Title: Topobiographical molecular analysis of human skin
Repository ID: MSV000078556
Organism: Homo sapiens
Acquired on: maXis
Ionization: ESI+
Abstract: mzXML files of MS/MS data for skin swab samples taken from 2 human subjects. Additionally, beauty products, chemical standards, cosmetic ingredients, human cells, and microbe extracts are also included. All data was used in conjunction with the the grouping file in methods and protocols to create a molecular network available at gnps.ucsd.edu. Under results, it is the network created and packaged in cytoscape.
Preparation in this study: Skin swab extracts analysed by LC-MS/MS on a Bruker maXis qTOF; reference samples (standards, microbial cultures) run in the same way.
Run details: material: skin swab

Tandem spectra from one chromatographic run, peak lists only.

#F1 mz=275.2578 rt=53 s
97.0677=48
97.0990=53
104.0810=44
117.0923=41
121.0998=53
131.1045=81
135.0515=51
149.1363=53
164.1494=44
201.1808=78
217.0834=44
219.1888=44
219.2146=92
220.2154=32
230.1336=44
257.2456=1000
258.2477=205
259.2503=39
275.2580=253

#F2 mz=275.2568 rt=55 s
103.0766=54
108.0822=57
117.0969=71
125.1285=54
129.0930=57
130.1547=60
133.1022=77
135.1094=63
137.1297=66
160.1369=57
187.1708=85
207.0148=57
213.9201=60
215.1947=66
217.1538=74
229.9980=100
249.2102=68
257.2448=1000
258.2493=376
260.2522=57
273.1084=57
275.2549=197

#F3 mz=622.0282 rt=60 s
119.0824=105
125.9901=101
164.9197=97
171.9715=97
212.9206=80
228.0933=93
228.9108=93
243.9404=84
244.9226=80
245.9411=97
250.9205=84
274.9417=110
287.9467=224
288.9248=97
329.9716=89
331.9582=228
349.9665=110
350.9613=89
352.0087=101
413.9749=84
418.1926=89
622.0234=1000

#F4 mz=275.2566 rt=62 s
89.0563=57
101.0568=52
103.0725=128
117.0908=78
118.0951=70
131.1071=55
133.9633=60
145.1215=65
148.0171=55
159.1376=42
178.7852=52
190.9564=50
201.1809=57
216.0010=50
232.0075=60
239.1479=52
239.2278=52
257.2459=1000
258.2474=198
259.2520=47
273.1873=57
275.2539=271

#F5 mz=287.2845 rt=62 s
95.0845=100
103.0755=67
111.0802=92
117.0878=146
118.0908=54
125.0946=98
131.1051=79
135.1114=82
139.1118=178
149.1328=96
153.1259=161
159.1413=103
167.1416=84
173.1505=88
183.1716=73
187.1702=73
191.1807=123
192.1837=67
201.1851=88
267.2653=61
285.2770=1000
287.2839=82

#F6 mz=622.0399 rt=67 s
145.9562=541
168.0107=622
196.9843=568
202.9784=919
204.9689=595
229.9256=595
243.9355=541
245.9328=1000
248.9793=568
250.9111=541
263.9409=541
268.9712=541
290.9248=541
310.1592=649
311.9440=541
331.2042=595
331.9490=865
337.1001=568
349.9623=649
475.9900=568
537.3642=622
579.4548=838

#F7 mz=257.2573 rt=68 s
95.0825=300
97.1010=220
103.0741=1000
111.0816=235
117.0913=485
121.1007=230
123.1159=305
125.0958=295
129.0886=205
131.1059=290
135.1157=505
139.1086=360
145.1205=275
153.1270=400
159.1354=400
173.1528=490
187.1686=400
195.1743=345
201.1836=205
215.1995=280
219.2071=345
237.2185=200

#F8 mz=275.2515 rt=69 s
97.0990=50
103.0749=98
117.0871=58
123.1151=50
149.0250=55
173.1546=63
181.1537=55
185.1317=40
187.1671=50
188.0062=55
191.1817=66
201.1893=50
214.1873=55
215.1969=55
217.0835=50
257.2455=1000
258.2487=354
273.1913=47
275.2555=140

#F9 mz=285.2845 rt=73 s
95.0844=492
97.0988=438
103.0746=1000
107.0843=422
109.1012=578
125.0944=289
131.1028=617
135.1180=383
145.1213=336
149.1320=930
163.1461=516
167.1419=664
171.1338=305
173.1526=328
181.1583=680
201.1827=430
215.1984=570
219.1910=344
229.2121=320
233.2119=539
247.2385=313
265.2455=297

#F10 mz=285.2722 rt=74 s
95.0847=222
97.0985=229
103.0737=1000
111.0791=406
117.0893=365
121.0994=455
125.0957=515
131.1056=271
135.1147=342
139.1097=290
149.1331=282
159.1378=248
163.1470=252
173.1525=335
177.1625=331
187.1680=214
195.1705=267
201.1836=259
209.1921=226
229.2124=305
243.2291=323
247.2409=361

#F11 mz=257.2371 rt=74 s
95.0861=301
97.0629=281
97.1000=336
103.0750=1000
107.0843=548
109.1015=377
111.0799=383
117.0890=883
118.0926=260
121.0970=363
125.0950=315
131.1057=520
135.1127=390
139.1099=315
143.1054=370
149.1320=288
159.1351=555
163.1463=657
173.1514=349
187.1676=582
205.1714=267
215.1951=315

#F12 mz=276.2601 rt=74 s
89.0563=56
111.0745=53
117.0934=86
121.0998=56
145.0664=71
145.1208=122
149.0201=71
153.1303=56
159.1346=68
167.1424=56
169.1025=62
173.1522=56
179.1096=71
181.1575=53
201.0398=59
201.1845=71
215.1945=65
217.0277=74
219.2123=59
237.2129=92
257.2467=1000
258.2484=264

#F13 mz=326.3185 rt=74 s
95.0848=51
101.0568=19
103.0745=27
113.1293=25
115.0761=32
117.0900=20
123.1153=51
137.1298=25
149.1297=22
151.1483=39
187.1692=21
201.1848=27
243.2315=27
247.2410=26
249.2569=43
265.2515=22
267.2657=194
268.2711=69
285.2773=1000
286.2791=241
303.2866=164
304.2922=81

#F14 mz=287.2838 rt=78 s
97.1008=70
103.0749=223
109.1004=75
113.0596=67
117.0877=168
121.0996=73
131.1029=128
135.1160=88
139.1120=83
143.1047=67
145.1218=196
149.1324=143
159.1357=112
167.1391=85
173.1525=91
177.1637=118
187.1681=112
201.1806=90
215.1982=82
247.2339=65
285.2771=1000
287.2820=70

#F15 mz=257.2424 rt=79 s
97.0985=42
103.0752=100
107.0828=45
109.1000=41
111.1157=87
115.0789=41
117.0889=122
123.1144=44
131.1059=78
135.1167=59
137.1320=42
145.1221=88
149.1278=87
153.1228=59
159.1357=83
163.1441=99
195.1706=53
201.1839=88
215.1978=49
219.2058=60
237.2205=59
257.2451=1000

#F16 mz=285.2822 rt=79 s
103.0742=792
107.0842=323
109.1005=496
111.0788=431
111.1167=273
117.0900=1000
121.1021=354
131.1042=288
135.1136=335
139.1111=792
143.1044=315
149.1304=331
153.1261=396
159.1365=427
163.1461=277
173.1527=304
187.1668=304
201.1833=385
215.1980=473
243.2338=231
247.2380=431
265.2467=231

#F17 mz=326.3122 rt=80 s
95.0843=40
97.1000=23
103.0754=53
109.0998=42
111.0811=26
115.0746=24
123.1139=47
125.0918=26
125.1310=24
137.1318=24
153.1227=31
173.1492=36
201.1872=37
265.2470=33
267.2642=128
268.2687=43
285.2772=1000
286.2789=228
287.2830=33
303.2869=197
304.2915=43
305.2916=24

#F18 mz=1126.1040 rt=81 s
119.0671=98
143.0690=62
144.0765=56
146.0559=193
167.0713=85
181.0814=62
188.0703=689
189.0719=216
205.0955=1000
206.1005=121
337.1144=75
487.0242=75
565.9702=98
583.9645=62
677.9721=59
789.9992=65
922.0012=506
923.0164=98
944.0087=49
944.3777=69

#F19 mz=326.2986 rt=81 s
95.0834=29
101.0593=21
109.0972=45
111.1150=45
117.0932=21
121.0998=23
123.1142=27
125.0911=45
131.1053=24
177.1593=33
181.1570=25
201.1825=34
247.2425=23
265.2523=24
267.2672=179
268.2669=53
285.2776=1000
286.2807=216
287.2846=23
303.2857=226
304.2897=49
317.3042=21

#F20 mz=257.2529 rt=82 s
101.0597=191
103.0741=1000
107.0845=121
111.0801=158
117.0897=370
121.0995=145
125.0945=221
131.1054=199
139.1103=115
145.1225=123
149.1310=303
153.1288=154
159.1355=158
163.1459=126
167.1448=154
173.1517=245
201.1833=178
205.1783=136
215.1990=147
219.2110=154
237.2199=160
255.2256=113

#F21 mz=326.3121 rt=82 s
101.0590=22
103.0742=24
109.1018=30
111.1166=22
121.0998=19
123.1172=31
125.1289=21
135.1149=22
137.1327=23
187.1677=21
233.2052=21
265.2513=18
266.2491=18
267.2650=205
268.2689=25
284.2717=19
285.2771=1000
286.2803=223
287.2813=49
303.2874=188
304.2931=27
326.3080=19

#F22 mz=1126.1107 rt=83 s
117.0624=54
146.0582=86
188.0694=456
189.0691=66
205.0949=1000
206.0959=97
207.0995=69
249.9341=49
677.9719=60
789.9860=83
792.0292=60
922.0054=353
923.0084=186
924.0116=37

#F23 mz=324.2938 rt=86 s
93.9724=19
95.0851=20
97.0627=20
97.0999=27
103.0728=19
109.1008=29
111.1157=30
137.1344=29
149.1269=20
159.1371=20
173.1533=30
175.1486=20
201.1837=26
244.9505=25
247.2379=31
249.2549=33
265.2520=30
267.2661=195
285.2771=1000
286.2798=136
303.2863=291
304.2926=25

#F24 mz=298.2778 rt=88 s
95.0852=32
103.0745=17
109.1003=20
117.0880=29
123.1148=38
125.0957=18
125.1343=13
137.1297=13
173.1495=19
187.1691=14
201.1851=18
219.9076=13
221.2229=30
239.2351=112
240.2371=15
257.2454=1000
258.2497=203
259.2531=18
275.2562=186
276.1791=13
276.2592=33
289.2647=14

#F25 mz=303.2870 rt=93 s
104.0790=70
113.0607=77
125.0971=74
125.1313=60
135.1185=74
137.0586=47
145.1214=70
155.1024=64
164.1444=70
201.1795=77
210.1906=67
215.1981=104
219.1947=67
225.1750=70
229.2086=67
230.2120=80
234.0164=80
267.1547=77
285.2768=1000
286.1032=50
286.2827=261
303.2863=338

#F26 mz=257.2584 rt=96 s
95.0829=189
103.0745=1000
109.0996=397
111.1157=237
115.0745=195
117.0909=724
121.0990=234
123.1169=272
125.0944=343
129.0900=195
131.1058=522
139.1101=477
145.1198=301
149.1292=256
153.1250=301
159.1365=176
163.1461=212
173.1525=237
181.1601=208
187.1685=554
215.1991=308
219.2099=436

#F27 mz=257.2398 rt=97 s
95.0851=215
101.0594=180
103.0746=1000
109.0998=240
111.1156=160
117.0903=556
121.1017=271
125.0962=240
131.1049=625
135.1153=267
139.1109=320
149.1291=212
159.1361=479
163.1447=229
173.1511=188
177.1506=156
181.1564=184
187.1677=250
201.1855=156
215.1998=288
219.2063=385
237.2194=267

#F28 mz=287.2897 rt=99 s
103.0748=250
109.0641=58
111.0777=86
111.1147=84
117.0901=168
121.0991=86
125.0961=72
135.1167=100
139.1486=89
145.1197=117
146.1270=61
149.1307=133
157.1196=82
159.1371=98
167.1414=124
177.1619=75
201.1819=105
215.1971=75
229.2154=100
248.2396=93
266.2553=86
285.2767=1000

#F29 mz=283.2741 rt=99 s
103.0748=1000
109.0968=462
111.0803=441
111.1126=581
117.0898=570
121.0991=409
123.1144=667
125.0944=398
131.1051=419
135.1144=581
139.1101=677
149.1297=387
153.1290=591
159.1386=409
163.1457=613
173.1530=430
201.1838=559
215.1965=516
233.2130=398
243.2320=548
247.2248=613
247.2440=473

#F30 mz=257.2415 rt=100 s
97.0623=279
97.1003=233
103.0743=1000
111.0783=185
115.0741=216
117.0893=617
121.0995=306
125.0942=199
131.1055=195
135.1156=470
137.1312=188
139.1104=338
145.1187=209
149.1311=282
153.1239=167
159.1354=310
167.1420=286
173.1510=192
187.1676=328
201.1846=195
219.2109=366
237.2205=289

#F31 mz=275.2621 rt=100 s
111.0434=79
117.0880=66
125.1323=66
149.1270=60
159.1366=47
173.1546=60
187.1756=66
188.1670=79
191.1638=88
196.1786=72
219.2096=50
231.0877=60
237.2237=101
251.0842=63
257.2468=1000
258.2488=217
269.1602=76

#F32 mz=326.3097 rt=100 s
97.1018=34
103.0721=20
109.1003=50
111.0770=20
111.1181=35
117.0892=21
123.1170=43
137.1329=20
139.1075=18
141.1605=21
143.1034=21
173.1550=21
191.1736=21
201.1819=19
249.2530=34
267.2673=150
268.2726=50
285.2771=1000
286.2798=229
287.2828=25
303.2867=227
304.2889=51

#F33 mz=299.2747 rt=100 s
95.0844=50
109.1006=81
117.0910=25
123.1154=60
135.1168=35
137.1311=27
159.1365=21
167.1402=24
173.1510=23
179.1776=24
181.1537=20
187.1655=32
201.1837=21
215.2040=22
219.2089=21
237.2209=33
239.2353=130
240.2394=50
257.2461=1000
258.2500=173
275.2562=274
276.2589=43

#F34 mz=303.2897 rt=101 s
97.9905=53
109.1030=46
113.0575=56
121.0955=46
137.0588=53
139.1040=63
141.1634=51
143.1047=46
145.8337=53
161.0893=48
182.8649=53
189.1703=48
215.2010=48
239.2431=63
253.0444=51
253.1551=58
259.1211=53
260.2553=87
278.1851=48
285.2763=1000
286.2815=169
303.2856=164

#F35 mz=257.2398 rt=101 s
101.0602=248
103.0744=1000
109.1022=189
117.0898=497
121.1006=172
123.1144=192
125.0954=192
131.1071=205
135.1174=192
139.1107=278
145.1205=334
149.1304=278
153.1255=202
157.1245=149
159.1382=285
163.1454=152
173.1487=162
187.1674=185
201.1821=192
205.1766=182
219.2067=205
237.2188=172

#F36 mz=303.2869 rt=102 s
103.0749=64
109.0973=44
113.0638=39
117.0882=102
133.1003=48
135.1175=42
149.1318=39
159.1348=37
177.1591=41
187.1674=44
227.1994=50
241.2153=37
243.2359=71
267.2652=37
283.2582=31
285.2763=1000
286.2800=243
287.2779=50
288.1007=44
291.2782=37
301.1425=35
303.2868=147

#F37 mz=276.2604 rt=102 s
99.1116=61
103.0755=58
104.0790=61
117.0904=52
121.1003=61
131.1047=55
132.1126=64
135.1186=77
149.0202=52
159.1371=61
166.0783=55
177.1633=52
201.1901=61
216.1208=61
219.2043=64
220.2102=58
229.9437=52
231.1089=55
233.1432=52
239.1571=61
257.2451=1000
258.2476=238

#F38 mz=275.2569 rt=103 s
103.0734=97
110.0651=44
111.0812=49
115.0726=44
117.0925=44
118.0960=46
131.1058=75
145.1207=80
167.1408=53
182.1559=44
197.2188=51
201.1819=53
229.1274=55
254.9044=46
255.1266=46
256.9081=49
257.2452=1000
258.2500=208
260.1239=53
273.1084=46
273.1774=60
275.2579=292

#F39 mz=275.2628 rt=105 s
103.0766=78
109.1036=82
113.1315=90
123.1167=82
150.1387=82
160.1430=123
163.1449=78
167.1463=74
181.1617=78
183.9096=98
184.9734=78
219.2124=102
223.1331=94
233.2082=102
237.2301=98
257.2454=1000
258.2499=70
259.2542=53

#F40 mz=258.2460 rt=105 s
95.0848=284
101.0581=158
103.0748=510
111.0801=168
117.0883=181
118.0929=106
121.1007=184
123.1156=184
125.1285=197
131.1033=171
135.1158=268
139.1104=171
149.1259=123
153.1250=135
159.1370=161
163.1451=184
173.1550=148
187.1687=187
201.1803=223
219.2062=200
237.2192=287
258.2490=1000

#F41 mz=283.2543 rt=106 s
89.0582=346
103.0735=803
111.1162=646
117.0891=331
121.0995=331
123.1150=386
125.0935=433
135.1154=465
139.1086=291
153.1290=362
163.1469=1000
167.1414=315
168.1447=339
173.1503=441
181.1541=299
191.1624=331
191.1770=339
195.1721=323
201.1815=512
215.2037=842
229.2171=465
265.2505=394

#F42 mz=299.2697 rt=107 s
95.0832=31
103.0748=47
109.1003=44
113.1336=28
117.0899=28
123.1149=47
125.0982=25
131.1067=37
137.1304=70
159.1429=30
163.1465=25
187.1662=23
215.1977=32
221.2251=35
237.2176=29
239.2344=155
240.2372=40
257.2460=1000
258.2475=248
259.2513=74
275.2557=290
276.2578=50

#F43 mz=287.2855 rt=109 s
97.0647=82
97.1010=69
101.0616=64
103.0741=169
109.1004=85
111.0826=67
117.0908=151
121.1001=113
125.0951=109
135.1171=85
136.1171=111
139.1110=69
145.1206=54
159.1331=60
163.1461=123
182.1600=73
205.1915=64
215.1998=64
230.2179=67
265.2521=94
285.2764=1000
287.2814=65

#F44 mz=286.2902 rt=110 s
95.0845=276
97.1006=204
101.0588=258
103.0735=1000
111.0791=396
117.0904=484
121.1000=342
125.0958=222
131.1055=229
135.1146=429
139.1116=214
153.1265=305
159.1365=251
163.1448=287
167.1411=302
173.1528=218
177.1634=251
181.1573=225
187.1681=407
201.1853=585
215.2006=374
247.2371=229

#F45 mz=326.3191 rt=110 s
95.0844=27
107.0837=26
111.1151=32
113.1308=26
117.0895=31
123.1144=37
127.1464=19
139.1164=26
153.1224=40
163.1464=23
173.1511=24
181.1629=29
187.1667=22
191.1779=38
201.1866=25
249.2568=34
267.2673=160
268.2692=89
285.2778=1000
286.2794=244
303.2873=196
304.2918=20

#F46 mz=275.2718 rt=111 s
103.0755=62
107.0820=56
115.0598=97
117.0918=62
118.0973=62
126.0972=65
127.1106=71
139.1135=62
153.1285=56
161.0995=59
187.1693=62
219.2213=71
237.1046=71
257.2461=1000
258.2527=179
259.2487=47

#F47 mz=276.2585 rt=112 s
97.0991=59
103.0757=61
104.0811=76
117.0883=115
125.0959=94
131.1078=59
135.1209=56
137.0948=64
139.1111=76
145.1191=66
149.0227=64
159.1349=53
167.1408=59
168.0700=51
173.1494=59
179.0246=94
219.2060=53
257.2464=1000
258.2477=216
261.1414=53
269.3006=56
276.2594=137

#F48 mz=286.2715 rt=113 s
97.0625=375
97.0992=807
103.0752=1000
109.0990=875
117.0893=704
121.0990=409
125.0960=978
131.1068=489
135.1139=432
149.1317=852
154.1302=489
159.1363=511
167.1416=421
177.1624=637
181.1537=341
187.1664=682
201.1812=546
209.1881=489
215.2010=796
216.1981=352
223.2016=489
229.2155=341

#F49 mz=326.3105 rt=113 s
95.0826=34
97.0653=32
103.0752=27
117.0896=30
123.1139=23
125.1337=19
135.1133=19
138.1337=21
151.1515=21
191.1763=28
201.1877=23
249.2526=32
265.2054=25
265.2530=22
266.2570=23
267.2664=133
268.2693=44
285.2772=1000
286.2809=193
287.2807=24
303.2874=227
304.2902=48

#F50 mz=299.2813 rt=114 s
89.0582=24
95.0855=30
97.0618=34
103.0734=40
109.0988=29
117.0901=30
123.1151=33
135.1166=37
137.1325=34
139.1104=35
145.1211=39
173.1533=34
187.1699=27
201.1838=30
221.2254=57
239.2365=127
240.2399=46
257.2457=1000
258.2508=180
259.2494=53
275.2562=289
276.2607=62

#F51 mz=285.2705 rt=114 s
97.1010=427
103.0725=902
107.0869=537
109.1015=512
117.0901=732
135.1138=512
139.1080=329
145.1213=585
167.1443=329
177.1581=341
187.1678=829
191.1690=378
195.1738=439
209.1907=646
215.1972=1000
216.2007=390
233.2090=341
243.2286=366
247.2418=476
265.2467=817
283.1478=500
283.2599=537

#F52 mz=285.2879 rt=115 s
95.0839=283
97.0993=358
101.0569=326
103.0744=1000
109.1011=337
117.0908=257
121.1004=267
125.0940=406
131.1053=460
135.1170=599
139.1110=508
145.1224=433
159.1381=433
163.1456=374
167.1439=364
173.1503=380
177.1590=241
195.1706=380
201.1853=321
215.2008=321
229.2137=278
247.2367=460

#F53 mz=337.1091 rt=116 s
105.0732=418
151.0365=313
175.0459=299
233.1595=313
239.2338=328
246.9428=284
317.2156=328
331.2138=254
335.2180=1000
335.2734=328

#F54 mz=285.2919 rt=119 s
103.0736=1000
135.1151=683
139.1081=595
145.1215=481
159.1373=645
163.1457=721
167.1398=418
173.1573=494
187.1695=405
201.1827=772
209.1856=557
215.2001=506
219.1937=354
227.2002=354
237.2241=405
243.2293=607
247.2426=494
248.2351=455
265.2491=645
266.2565=658
283.1501=354
283.2651=481

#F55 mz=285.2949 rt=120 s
97.0998=391
103.0750=1000
109.0995=453
111.0778=281
117.0894=336
121.1011=258
125.0962=484
131.1017=258
135.1169=375
139.1126=555
153.1254=281
159.1361=438
163.1476=305
173.1534=274
182.1613=258
191.1616=281
201.1842=492
215.2011=610
243.2304=305
247.2414=531
265.2484=344
266.2439=305

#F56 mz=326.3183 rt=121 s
95.0866=27
103.0755=37
107.0903=27
109.1023=35
111.1143=52
125.0946=36
131.1054=28
141.1682=40
153.1600=34
181.1564=32
201.1819=35
247.2423=32
249.2583=40
262.2576=28
265.2492=30
267.2661=226
268.2679=62
285.2763=1000
286.2795=234
303.2421=31
303.2873=227
304.2866=83

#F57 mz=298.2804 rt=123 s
95.0865=29
103.0736=63
109.0995=106
113.1294=25
118.0908=24
123.1145=24
125.1321=38
129.0925=48
153.1230=32
159.1355=32
163.1532=26
173.1529=24
177.0932=41
201.1922=29
221.2250=34
237.1046=25
239.2351=169
240.2380=34
257.2455=1000
258.2502=258
275.2569=241
276.2621=37

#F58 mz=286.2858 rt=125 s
95.0862=506
96.0849=282
103.0747=600
109.1008=282
113.0575=294
117.0885=318
122.1018=282
153.1220=494
155.1074=270
164.1529=259
187.1705=306
201.1849=553
205.1829=259
215.1966=1000
229.2107=377
235.0456=377
243.2332=282
248.2439=306
261.2409=412
264.1960=306
265.2570=435
271.1798=282

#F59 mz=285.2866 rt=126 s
95.0852=879
97.0618=446
103.0751=915
107.0841=506
109.0968=422
121.0994=410
129.0895=446
135.1151=650
139.1106=530
145.1213=446
149.1329=494
163.1458=530
177.1640=434
181.1539=494
187.1669=590
201.1840=927
215.1969=446
219.1918=566
243.2354=807
247.2401=1000
265.2467=614
283.1520=662

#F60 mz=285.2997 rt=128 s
97.1004=354
101.0568=366
103.0731=707
117.0884=890
121.0993=561
125.0959=756
139.1114=476
145.1199=927
153.1296=476
159.1348=573
163.1501=402
167.1407=427
173.1528=573
181.1547=476
187.1671=451
201.1844=488
215.1985=1000
219.1933=414
229.2145=402
233.2082=476
243.2269=524
247.2422=1000

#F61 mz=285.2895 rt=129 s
95.0844=338
97.1005=263
101.0566=268
103.0734=1000
109.1003=272
117.0892=338
123.1162=272
125.0940=366
131.1057=272
135.1152=324
139.1109=258
149.1310=258
159.1371=301
173.1517=277
187.1688=268
201.1836=460
215.1982=535
229.2121=559
233.2069=235
243.2341=277
265.2453=437
283.1501=277

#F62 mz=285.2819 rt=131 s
95.0837=229
103.0737=1000
111.0854=275
117.0874=621
121.1018=288
125.0929=608
131.1062=556
139.1106=510
149.1291=261
153.1250=360
167.1429=307
177.1510=261
187.1694=307
201.1821=582
205.1844=229
209.1890=268
215.1979=307
223.2045=275
233.2126=288
243.2316=307
247.2369=242
265.2507=281

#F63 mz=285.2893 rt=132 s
97.0641=346
101.0565=275
103.0734=504
115.0739=275
117.0893=480
121.0996=433
131.1055=275
135.1183=307
139.1099=1000
149.1310=354
153.1268=528
159.1339=283
163.1434=268
167.1396=275
173.1498=433
191.1775=394
201.1833=551
205.1868=291
207.2094=260
209.1874=370
229.2136=291
247.2407=559
